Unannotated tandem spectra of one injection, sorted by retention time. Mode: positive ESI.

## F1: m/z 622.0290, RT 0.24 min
strong (>30%): 540.0090 622.0278
medium (5-30%): 287.9453 289.9418 331.9539 351.9635 393.9725 413.9787 415.9756 455.9899 475.9928 477.9908 541.0085 558.0161

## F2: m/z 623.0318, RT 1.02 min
strong (>30%): 477.9900 540.0067 558.0156 623.0322
medium (5-30%): 289.9448 331.9540 351.9599 393.9714 413.9782 415.9730 455.9877 457.9833 475.9943 541.0103

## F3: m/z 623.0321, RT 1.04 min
strong (>30%): 477.9908 540.0068 623.0334
medium (5-30%): 289.9426 331.9541 351.9602 393.9723 413.9770 415.9734 455.9874 475.9958 541.0083 558.0179
weak (<5%): 457.9840

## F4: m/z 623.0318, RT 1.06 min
strong (>30%): 477.9897 540.0062 558.0167 623.0317
medium (5-30%): 289.9433 331.9538 351.9594 393.9710 413.9776 415.9736 455.9877 457.9837 475.9937 541.0097

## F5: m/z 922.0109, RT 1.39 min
strong (>30%): 922.0055
medium (5-30%): 316.0739 317.0962 573.5123 622.0451
weak (<5%): 162.0155 279.0242 305.0709 326.1192 661.1365 673.0948 696.6590 792.0323 808.0676

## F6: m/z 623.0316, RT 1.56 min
strong (>30%): 477.9896 540.0063 558.0162 623.0325
medium (5-30%): 289.9438 331.9539 351.9606 393.9709 413.9763 415.9730 455.9872 457.9833 475.9936 541.0102

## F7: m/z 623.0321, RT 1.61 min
strong (>30%): 477.9897 540.0062 558.0181 623.0313
medium (5-30%): 289.9425 331.9540 351.9598 393.9707 413.9771 415.9738 455.9873 457.9837 475.9935 541.0098

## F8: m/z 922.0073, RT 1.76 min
strong (>30%): 922.0131
medium (5-30%): 210.1672 211.0963 267.1117 297.1207 303.0696 381.1473 384.2001 434.0662 552.6326 568.9703 583.1067 626.0672 685.5607

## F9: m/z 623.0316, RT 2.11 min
strong (>30%): 477.9899 540.0061 558.0163 623.0321
medium (5-30%): 289.9436 331.9537 351.9604 393.9711 413.9772 415.9747 455.9872 457.9852 475.9942 541.0092

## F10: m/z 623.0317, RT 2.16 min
strong (>30%): 477.9906 540.0068 558.0183 623.0339
medium (5-30%): 289.9453 331.9549 351.9606 393.9710 413.9768 415.9718 455.9882 457.9828 475.9944 541.0101

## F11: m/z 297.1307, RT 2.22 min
strong (>30%): 297.1310
medium (5-30%): 96.0823 143.0815 165.0541 186.0886 189.0845 190.0894 227.1044 235.1328 255.0920 257.2457 279.1195 288.0385 295.1139

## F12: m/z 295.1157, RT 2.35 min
strong (>30%): 161.0950 295.1162
medium (5-30%): 98.0639 149.1308 177.0946 192.0485 194.0967 195.0765 203.1062 221.0710 233.1150 241.1391 265.0601 276.1508

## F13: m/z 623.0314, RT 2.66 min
strong (>30%): 477.9896 540.0062 558.0165 623.0323
medium (5-30%): 289.9434 331.9536 351.9614 393.9707 413.9758 415.9711 455.9865 457.9835 475.9931 541.0086

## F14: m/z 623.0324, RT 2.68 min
strong (>30%): 477.9897 540.0062 558.0167 623.0319
medium (5-30%): 331.9545 351.9592 393.9707 413.9774 415.9726 455.9873 457.9824 475.9945 478.9855 541.0082

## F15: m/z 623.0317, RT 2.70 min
strong (>30%): 477.9896 540.0057 558.0172 623.0325
medium (5-30%): 289.9427 331.9546 351.9612 393.9715 413.9777 415.9730 455.9882 457.9861 475.9937 541.0088

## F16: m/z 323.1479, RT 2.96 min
strong (>30%): 323.1459
medium (5-30%): 118.0653 133.0654 149.0579 151.1089 153.1259 161.0943 163.1063 165.0917 191.1057 209.1332 279.1590 307.1490 321.1268

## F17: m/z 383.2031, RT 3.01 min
strong (>30%): 381.1869 383.2039
medium (5-30%): 123.0814 133.0981 177.0884 197.0964 199.0786 209.1151 223.1273 225.1135 249.0806 365.1542 365.1994 367.1643

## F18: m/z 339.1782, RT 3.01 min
strong (>30%): 339.1746
medium (5-30%): 109.0661 137.0954 147.0779 151.0682 159.1163 161.0916 191.1084 231.1387 247.1315 259.1285 321.1326 322.1317 337.1619

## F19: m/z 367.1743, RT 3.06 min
strong (>30%): 365.1595 367.1700
medium (5-30%): 159.1198 173.1265 205.1204 253.1133 257.1167 280.1513 305.1696 309.1724 337.1520 348.1473 348.1870 349.1638

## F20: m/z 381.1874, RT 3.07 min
strong (>30%): 381.1865
medium (5-30%): 120.0826 135.0797 142.1196 195.1203 215.1041 229.0747 246.0682 255.1338 267.1296 363.1820 365.1853 379.1705 379.2198

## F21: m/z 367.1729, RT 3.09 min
strong (>30%): 365.1579 367.1723
medium (5-30%): 105.0716 173.1276 175.1099 189.1268 191.1034 201.1256 305.1462 305.1663 348.1729 349.1672 351.1379 365.1942

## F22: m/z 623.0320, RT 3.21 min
strong (>30%): 477.9900 540.0057 558.0160 623.0314
medium (5-30%): 289.9430 331.9536 351.9586 393.9701 413.9779 415.9723 455.9869 457.9835 475.9937 541.0094

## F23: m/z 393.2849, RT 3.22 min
strong (>30%): 120.0837 123.0795 135.1156 143.0830 149.0243 149.0943 161.0988 161.1367 175.1100 193.1209 203.1762 283.1335 303.2317 321.1748

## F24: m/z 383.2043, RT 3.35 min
strong (>30%): 381.1886 383.2049
medium (5-30%): 105.0709 131.0865 147.0814 225.1291 277.1483 365.1913
weak (<5%): 107.0874 151.1087 177.0902 205.1188 226.1540 363.1863

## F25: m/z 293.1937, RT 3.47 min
strong (>30%): 230.1078 248.1164 257.1165
medium (5-30%): 149.1328 194.0827 211.1313 212.0945 249.1204 258.1201 275.1230
weak (<5%): 137.1330 156.1383 189.0781 193.0874

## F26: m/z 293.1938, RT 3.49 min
strong (>30%): 230.1057 248.1158
medium (5-30%): 194.0859 212.0972 231.1091 239.1044 249.1177 257.1151 258.1165 275.1293
weak (<5%): 138.1319 156.1379 253.1272 271.1316

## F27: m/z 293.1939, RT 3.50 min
strong (>30%): 230.1062 248.1174 257.1139
medium (5-30%): 121.1022 133.1034 194.0860 202.1232 212.0948 217.1259 231.1078 237.1887 239.1098 258.1179 291.1513

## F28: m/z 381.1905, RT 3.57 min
strong (>30%): 379.1709 381.1849
medium (5-30%): 95.0536 149.0973 149.1339 159.1145 161.0956 183.1490 191.1486 205.1299 206.1243 215.1419 321.2403 363.1789

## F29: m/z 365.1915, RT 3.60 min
strong (>30%): 365.1920
medium (5-30%): 120.0820 135.0775 137.0579 149.1310 157.0986 173.0896 183.1156 187.1138 201.0933 205.1260 221.1311 349.1621 363.1759

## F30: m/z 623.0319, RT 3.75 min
strong (>30%): 477.9891 540.0061 558.0158 623.0316
medium (5-30%): 289.9433 331.9533 351.9607 393.9705 413.9770 415.9727 455.9871 457.9822 475.9944 541.0082

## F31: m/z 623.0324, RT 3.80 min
strong (>30%): 477.9890 540.0057 558.0173 623.0314
medium (5-30%): 289.9430 331.9523 351.9595 393.9709 413.9766 415.9715 455.9867 457.9799 475.9943 541.0083

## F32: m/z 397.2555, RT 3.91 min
strong (>30%): 395.2391 397.2550
medium (5-30%): 105.0689 133.1001 149.0957 185.0967 189.1265 195.1057 199.1126 333.2101 335.2579 336.2644 337.2699 377.1950

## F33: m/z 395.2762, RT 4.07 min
strong (>30%): 395.2761
medium (5-30%): 175.1094 377.2629 393.2206
weak (<5%): 145.1040 157.1044 165.1262 181.0819 187.1427 205.1231 249.1115 335.2508 378.2652 379.2369

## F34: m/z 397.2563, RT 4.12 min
strong (>30%): 335.2579 395.2388 397.2544
medium (5-30%): 109.1001 123.0462 147.1197 161.0961 173.0969 183.0839 187.1127 205.1249 243.1715 257.1503 283.1601

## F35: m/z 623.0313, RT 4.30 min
strong (>30%): 477.9890 540.0070 558.0164 623.0323
medium (5-30%): 289.9428 331.9544 351.9593 393.9716 413.9757 415.9726 455.9865 457.9826 475.9945 541.0080

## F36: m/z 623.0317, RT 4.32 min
strong (>30%): 477.9890 540.0056 558.0162 623.0312
medium (5-30%): 289.9422 331.9549 351.9596 393.9709 413.9763 415.9722 455.9883 457.9827 475.9931 541.0103

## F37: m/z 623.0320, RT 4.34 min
strong (>30%): 477.9893 540.0062 558.0164 623.0317
medium (5-30%): 289.9448 331.9547 351.9596 393.9701 413.9776 415.9722 455.9873 457.9806 475.9929 541.0090

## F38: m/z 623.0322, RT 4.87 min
strong (>30%): 477.9892 540.0065 558.0158 623.0314
medium (5-30%): 289.9452 331.9531 351.9604 353.9551 393.9699 413.9763 415.9728 455.9878 475.9934 541.0085

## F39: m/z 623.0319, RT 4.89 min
strong (>30%): 477.9894 540.0059 558.0175 623.0319
medium (5-30%): 289.9425 331.9537 351.9588 393.9707 413.9778 415.9717 455.9868 457.9830 475.9937 541.0076

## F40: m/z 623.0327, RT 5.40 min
strong (>30%): 477.9895 540.0053 558.0167 623.0320
medium (5-30%): 289.9435 331.9534 351.9591 393.9708 413.9755 415.9739 455.9865 457.9822 475.9944 541.0085

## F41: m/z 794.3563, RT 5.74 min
strong (>30%): 292.2051 734.3324 794.3546
medium (5-30%): 209.1336 293.2093 352.2265 614.2948 674.3125 675.3181 735.3423
weak (<5%): 494.2444 554.2772 615.2932 736.3427

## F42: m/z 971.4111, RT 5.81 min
strong (>30%): 911.3843 971.4136
medium (5-30%): 147.0412 173.1310 233.1302 294.1730 349.2090 369.2061 419.2873 499.3050 551.2143 851.3572 912.3799 969.4370

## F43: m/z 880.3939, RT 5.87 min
strong (>30%): 880.3924
medium (5-30%): 318.2228 319.2224 378.2417 640.3047 760.3453 820.3693 821.3809
weak (<5%): 379.2411 438.2563 580.3043 700.3298 701.3337 761.3550

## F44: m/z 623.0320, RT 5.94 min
strong (>30%): 477.9893 540.0065 623.0320
medium (5-30%): 289.9441 331.9544 351.9598 393.9706 413.9760 415.9720 455.9873 457.9843 475.9946 541.0070 558.0164

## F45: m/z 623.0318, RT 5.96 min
strong (>30%): 477.9893 540.0058 558.0162 623.0314
medium (5-30%): 289.9415 331.9538 351.9612 393.9708 413.9764 415.9731 455.9875 457.9798 475.9944 541.0081

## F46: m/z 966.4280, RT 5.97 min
strong (>30%): 966.4279
medium (5-30%): 404.2588 464.2787 846.3939 847.3826 906.4167 907.4153 908.4180
weak (<5%): 117.0694 344.2377 507.2598 726.3374 786.3784 847.4311

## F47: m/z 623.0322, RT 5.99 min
strong (>30%): 477.9892 540.0063 558.0164 623.0316
medium (5-30%): 289.9417 331.9547 351.9587 393.9706 413.9756 415.9719 455.9864 457.9828 475.9932 541.0073

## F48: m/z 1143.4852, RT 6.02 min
strong (>30%): 1143.4821
medium (5-30%): 117.0154 203.0606 215.1077 236.1405 238.0823 269.2166 383.1806 391.1877 401.2431 499.3937 538.2767 622.0391 1083.4492

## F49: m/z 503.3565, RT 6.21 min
strong (>30%): 503.3557
medium (5-30%): 131.0863 159.1159 177.1649 199.1506 221.1635 305.0456 317.2011
weak (<5%): 105.0738 109.1050 145.1011 171.1111 181.1227 189.1607

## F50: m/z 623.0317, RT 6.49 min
strong (>30%): 477.9893 540.0067 558.0175 623.0316
medium (5-30%): 290.9303 331.9536 351.9598 393.9707 413.9770 415.9724 455.9876 457.9844 475.9940 541.0076

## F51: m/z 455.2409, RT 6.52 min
strong (>30%): 455.2387
medium (5-30%): 135.1172 141.0909 148.1191 157.0899 165.0908 174.1362 183.0989 185.1346 197.1297 199.0958 217.1924 225.1142 231.1729

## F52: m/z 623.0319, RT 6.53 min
strong (>30%): 477.9888 540.0043 558.0170 623.0319
medium (5-30%): 269.9380 289.9435 331.9540 351.9585 393.9708 413.9764 415.9728 455.9869 475.9925 541.0082

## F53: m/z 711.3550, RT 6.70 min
strong (>30%): 217.1219 711.3608
medium (5-30%): 171.1184 173.0949 173.1299 184.0751 189.0910 218.1243 235.1326 277.1480 295.1502 337.1627 457.2088 539.2054

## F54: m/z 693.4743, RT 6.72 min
strong (>30%): 693.4774
medium (5-30%): 184.0748 191.1060 193.0817 251.1663 256.0832 256.1732 263.2418 267.2072 296.0125 384.2240 589.3126 637.3142 691.5133

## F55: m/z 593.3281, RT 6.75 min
strong (>30%): 593.3292
weak (<5%): 107.0846 137.1318 227.1738 290.1642 328.2378 347.1845 399.3294 479.2032 498.1974 509.2709 547.3934 551.3310 591.4136

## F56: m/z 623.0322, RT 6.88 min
strong (>30%): 477.9885 540.0062 623.0313
medium (5-30%): 331.9549 351.9588 393.9705 413.9767 415.9728 455.9878 475.9920 519.2387 541.0103 558.0183 593.2384

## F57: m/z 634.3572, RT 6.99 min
strong (>30%): 260.1655 574.3329 634.3503
medium (5-30%): 214.1579 216.1723 232.1658 233.1513 278.1718 320.1836 338.1921 402.1935 462.2062 514.3068 522.2341

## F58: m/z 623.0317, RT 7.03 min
strong (>30%): 477.9885 540.0067 558.0166 623.0328
medium (5-30%): 289.9434 331.9536 351.9614 393.9714 413.9785 415.9726 455.9883 475.9938 541.0101 606.2679

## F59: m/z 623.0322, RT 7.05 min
strong (>30%): 477.9879 540.0056 623.0309
medium (5-30%): 289.9416 331.9522 351.9578 393.9683 413.9736 415.9716 455.9866 457.9798 475.9927 541.0090 558.0152

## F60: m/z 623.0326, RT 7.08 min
strong (>30%): 477.9886 540.0052 623.0313
medium (5-30%): 289.9430 331.9532 351.9597 393.9706 413.9754 415.9734 455.9860 457.9835 475.9930 541.0096 558.0157

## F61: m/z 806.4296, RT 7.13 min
strong (>30%): 312.1955 806.4245
medium (5-30%): 131.0869 147.1197 184.0778 228.1655 239.1767 294.1840 313.1990 627.3726 686.3887 687.3937 746.4376 747.4127

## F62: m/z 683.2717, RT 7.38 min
strong (>30%): 596.2642 683.2763
medium (5-30%): 465.2264 466.2396 495.2780 503.2490 551.2609 579.2609 580.2652 597.2570 623.2483 624.2610 625.2635 639.2779

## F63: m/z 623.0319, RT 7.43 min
strong (>30%): 477.9902 540.0057 623.0327
medium (5-30%): 289.9424 331.9532 351.9588 393.9708 413.9764 415.9731 455.9882 457.9840 475.9920 541.0089 558.0168

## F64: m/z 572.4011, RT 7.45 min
strong (>30%): 117.0903 313.1991 331.2078 389.2494 447.2937 505.3333 563.3738
medium (5-30%): 157.1214 175.1324 233.1760 371.2356 390.2539 445.2781 448.2976

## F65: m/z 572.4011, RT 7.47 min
strong (>30%): 117.0908 175.1334 313.1971 331.2106 371.2383 389.2516 447.2931 505.3328
medium (5-30%): 157.1266 233.1684 390.2527 429.2904 506.3328 563.3776

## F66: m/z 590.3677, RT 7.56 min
strong (>30%): 533.2540
medium (5-30%): 460.2250 461.2314 505.2233 534.2566 564.2352 565.2800
weak (<5%): 447.2158 459.2176 492.2501 506.2276 561.2504 575.2640

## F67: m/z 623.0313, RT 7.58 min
strong (>30%): 477.9905 540.0050 558.0162 623.0303
medium (5-30%): 289.9404 331.9534 351.9587 393.9699 413.9750 415.9709 455.9862 475.9931 541.0068 573.2137

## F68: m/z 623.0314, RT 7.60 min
strong (>30%): 477.9889 540.0050 558.0173 623.0311
medium (5-30%): 331.9528 351.9605 393.9702 413.9764 415.9727 455.9871 457.9829 475.9927 536.2436 541.0104

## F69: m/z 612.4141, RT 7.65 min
strong (>30%): 389.2464 447.2932 612.4108
medium (5-30%): 117.0931 175.1295 233.1776 313.2049 331.2035 371.2440 505.3376 563.3782 564.3837 609.2684 610.2687

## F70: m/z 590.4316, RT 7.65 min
strong (>30%): 117.0896 157.1232 175.1331 233.1724 280.1533 411.3634 530.3461 533.2554
medium (5-30%): 115.0758 234.1480 281.1574 412.3624 460.2235 588.3477

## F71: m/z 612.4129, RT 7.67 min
strong (>30%): 389.2512 609.2648 612.4151
medium (5-30%): 117.0901 175.1307 186.1220 233.1783 255.1586 445.2731 447.2932 505.3368 549.2436 563.3840 610.2722

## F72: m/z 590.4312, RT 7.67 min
strong (>30%): 117.0908 157.1217 175.1318 281.1358 411.3607 533.2551 588.3450
medium (5-30%): 115.0749 233.1720 262.1479 412.3604 479.2266 530.3448 531.3399

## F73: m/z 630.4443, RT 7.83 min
strong (>30%): 115.0770 117.0926 175.1315 233.1739 331.2105 371.2491 389.2520 447.2916 448.2943 505.3330
medium (5-30%): 313.2008 506.3338 563.3752 621.4186

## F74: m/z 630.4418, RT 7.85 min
strong (>30%): 117.0912 175.1336 233.1736 313.2006 331.2061 389.2495 390.2523 447.2919 448.2910 505.3329 563.3734
medium (5-30%): 308.1494 371.2444 564.3749

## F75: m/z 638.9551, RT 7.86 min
strong (>30%): 233.1743 389.2513 447.2900 505.3372 635.2793 636.2856 637.2817
medium (5-30%): 175.1311 390.2514 448.2906 550.2602 563.3768 636.4092 637.4127

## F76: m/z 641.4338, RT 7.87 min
strong (>30%): 175.1288 331.2104 389.2499 639.2894 641.4330
medium (5-30%): 117.0919 447.2966 505.3492 563.3736 579.2597 580.2629 607.2476 621.2645 621.4105

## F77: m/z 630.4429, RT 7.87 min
strong (>30%): 117.0908 175.1261 233.1745 313.1983 389.2516 447.2939 505.3363 563.3777 621.4149
medium (5-30%): 308.1459 331.2090 445.2751 448.2928 619.4043

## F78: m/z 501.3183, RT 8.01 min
strong (>30%): 501.3187
medium (5-30%): 409.3448 421.3461 438.3462 439.3577
weak (<5%): 175.1460 187.1508 217.1588 231.1723 257.2264 259.2018 401.2188 410.3522 422.3534

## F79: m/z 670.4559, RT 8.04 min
strong (>30%): 175.1318 447.2923 568.4236 622.0312 670.4541
medium (5-30%): 117.0922 186.1218 233.1772 389.2492 452.3019 505.3353 563.3754 569.4298 573.4852

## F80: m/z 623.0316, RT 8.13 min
strong (>30%): 477.9884 540.0051 558.0145 623.0310
medium (5-30%): 289.9435 331.9542 351.9591 393.9709 413.9771 415.9744 455.9874 457.9825 475.9933 541.0080

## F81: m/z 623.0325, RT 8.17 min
strong (>30%): 477.9883 540.0042 558.0169 623.0319
medium (5-30%): 289.9443 331.9534 351.9568 353.9552 393.9694 413.9760 415.9710 455.9869 475.9921 541.0096

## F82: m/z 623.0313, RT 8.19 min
strong (>30%): 477.9891 540.0069 558.0178 623.0327
medium (5-30%): 289.9443 331.9527 351.9605 393.9711 413.9774 415.9740 455.9883 457.9848 475.9973 541.0103

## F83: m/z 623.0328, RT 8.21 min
strong (>30%): 477.9886 540.0065 558.0166 623.0321
medium (5-30%): 289.9422 331.9535 351.9607 393.9704 413.9764 415.9743 455.9893 457.9829 475.9923 541.0114

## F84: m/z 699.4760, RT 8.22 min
strong (>30%): 157.1196 175.1312 184.0751 447.2914 505.3293 563.3729 621.4194 679.4615 699.4724
medium (5-30%): 117.0908 233.1775 293.1368 311.1484 389.2516

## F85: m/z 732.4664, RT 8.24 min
strong (>30%): 306.1700 732.4654
medium (5-30%): 184.0734 260.1646 288.1595 307.1696 324.1772 560.3168 612.4216 620.3538 672.4458 673.4464
weak (<5%): 500.2964 621.3443

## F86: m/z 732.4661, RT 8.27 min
strong (>30%): 184.0727 306.1698 732.4674
medium (5-30%): 249.1084 260.1619 288.1599 304.1561 307.1738 324.1829 560.3226 620.3458 672.4454 673.4483 730.4517

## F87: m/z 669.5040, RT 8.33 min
strong (>30%): 262.1413 280.1544 284.1490 298.1668 335.1948 622.0330
medium (5-30%): 132.1031 190.1574 216.1380 234.1496 235.1329 244.1304 396.2763 568.4222

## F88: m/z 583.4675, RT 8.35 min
strong (>30%): 254.1370
medium (5-30%): 189.1634 190.1242 206.1198 208.1314 215.1003 218.1156 234.1130 236.1292 252.1209 278.1751 393.2594 558.0219 568.4632

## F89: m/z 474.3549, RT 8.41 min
strong (>30%): 474.3533
medium (5-30%): 250.1054 362.2301 363.2329
weak (<5%): 133.1005 156.1100 183.0667 197.0963 215.0742 232.0931 248.0898 254.1465 360.2161 472.3444

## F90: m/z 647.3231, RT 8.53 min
strong (>30%): 592.2678 593.2726 647.3234
medium (5-30%): 235.1321 263.1298 281.1390 459.2156 475.2678 533.2543 587.2982 587.3879 588.3093 594.2811 645.4909

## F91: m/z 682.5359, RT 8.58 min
strong (>30%): 223.1442 251.1397 269.1497 311.1602 353.2069 363.2635 381.2748 423.2846 424.2893 465.3335 553.4203 577.4568 637.4784
medium (5-30%): 441.2937

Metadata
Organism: Atta texana
MS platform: maXis
Study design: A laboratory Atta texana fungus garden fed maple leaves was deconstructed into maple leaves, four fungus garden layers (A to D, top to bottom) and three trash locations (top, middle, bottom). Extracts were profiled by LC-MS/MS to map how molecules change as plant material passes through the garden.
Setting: fungus garden layer B
Material: fungus garden
Method: C18 reversed phase LC, maXis Q-TOF, ESI positive
Extract: dichloromethane-methanol (2:1)
Study: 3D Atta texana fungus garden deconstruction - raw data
